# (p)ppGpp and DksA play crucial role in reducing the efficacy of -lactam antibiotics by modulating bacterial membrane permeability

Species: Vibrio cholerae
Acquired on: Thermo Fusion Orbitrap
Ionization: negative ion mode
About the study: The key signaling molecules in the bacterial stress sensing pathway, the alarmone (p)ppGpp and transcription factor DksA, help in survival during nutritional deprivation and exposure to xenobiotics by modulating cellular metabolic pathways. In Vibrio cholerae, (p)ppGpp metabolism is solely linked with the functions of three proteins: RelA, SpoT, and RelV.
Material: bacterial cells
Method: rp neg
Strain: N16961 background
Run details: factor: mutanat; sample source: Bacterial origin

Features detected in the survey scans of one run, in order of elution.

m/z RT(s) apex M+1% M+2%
282.8801 171 3.6e3 - -
309.8796 171 3.2e3 - -
163.9134 171 3.1e3 - -
420.2509 171 2.4e3 - -
321.0495 173 3.6e4 12 -
242.0105 173 1.1e4 - -
439.8886 173 9.6e3 - -
421.8837 173 7.2e3 - -
363.8929 173 4.0e3 - -
245.8950 175 2.3e4 - -
224.9214 175 1.9e4 - -
488.8288 175 6.9e3 - -
284.8383 175 5.3e3 - -
223.9019 175 3.9e3 - -
186.9340 175 3.9e3 - -
213.8831 175 3.4e3 - -
165.8943 175 3.3e3 - -
304.8695 175 2.9e3 - -
201.0381 177 2.5e4 - -
218.0283 177 1.4e4 - -
279.0601 177 9.7e3 - -
223.9630 177 6.5e3 - -
220.8453 177 4.5e3 - -
239.0675 177 4.5e3 - -
186.8976 177 4.3e3 - -
266.8510 177 4.2e3 - -
309.8702 177 3.2e3 - -
188.9419 177 3.2e3 - -
556.8163 177 2.8e3 - -
119.9468 178 3.6e4 - -
103.0399 178 1.4e4 - -
241.8991 178 1.3e4 - -
216.8771 178 1.1e4 - -
168.9489 178 5.4e3 - -
173.0067 178 5.0e3 - -
155.8655 178 3.5e3 - -
191.0093 178 3.2e3 - -
322.8868 178 3.1e3 - -
72.9929 180 1.7e4 - -
91.0141 180 1.5e4 - -
163.8973 180 1.0e4 - -
222.8299 180 7.1e3 - -
224.8270 180 6.2e3 - -
196.9439 180 6.2e3 - -
269.9066 180 5.1e3 - -
201.1132 180 4.5e3 - -
363.8757 180 3.9e3 - -
115.0147 180 3.6e3 - -
359.8713 180 2.8e3 - -
90.9525 180 2.8e3 - -
261.8925 182 1.7e4 - -
209.9491 182 1.5e4 - -
90.9925 182 1.4e4 - -
252.9969 182 1.4e4 - -
215.8869 182 1.2e4 - -
146.9613 182 1.2e4 - -
263.8896 182 9.4e3 - -
162.0420 182 9.2e3 - -
217.8840 182 9.2e3 - -
251.8637 182 9.0e3 - -
655.1089 182 8.6e3 - -
235.9446 182 7.8e3 - -
281.9502 182 7.4e3 - -
271.9213 182 7.3e3 - -
325.9012 182 7.2e3 - -
253.8608 182 7.0e3 - -
225.9158 182 6.9e3 - -
311.8751 182 6.5e3 - -
313.8721 182 4.0e3 - -
226.9952 182 2.9e3 - -
246.0621 184 1.8e4 - -
292.9090 184 1.1e4 - -
263.0710 184 9.4e3 - -
275.9062 184 8.2e3 - -
634.1305 184 7.7e3 - -
664.0568 184 7.1e3 - -
153.8685 184 5.3e3 - -
677.0908 184 3.8e3 - -
257.9548 184 3.7e3 - -
155.0712 184 3.7e3 - -
437.8486 184 3.4e3 - -
334.8803 184 3.3e3 - -
620.0534 184 3.0e3 - -
141.0556 184 3.0e3 - -
176.9605 184 2.8e3 - -
174.8288 184 2.7e3 - -
125.8730 185 2.2e4 - -
149.0243 185 5.2e3 - -
433.8368 185 5.0e3 - -
250.9211 185 4.4e3 - -
303.8962 185 3.8e3 - -
179.8418 185 3.8e3 - -
246.9654 185 3.8e3 - -
174.8871 185 3.7e3 - -
282.8801 185 3.3e3 - -
177.9130 185 3.2e3 - -
228.9634 185 2.6e3 - -
320.9039 187 7.5e3 - -
90.9946 187 7.4e3 - -
141.8679 187 7.3e3 - -
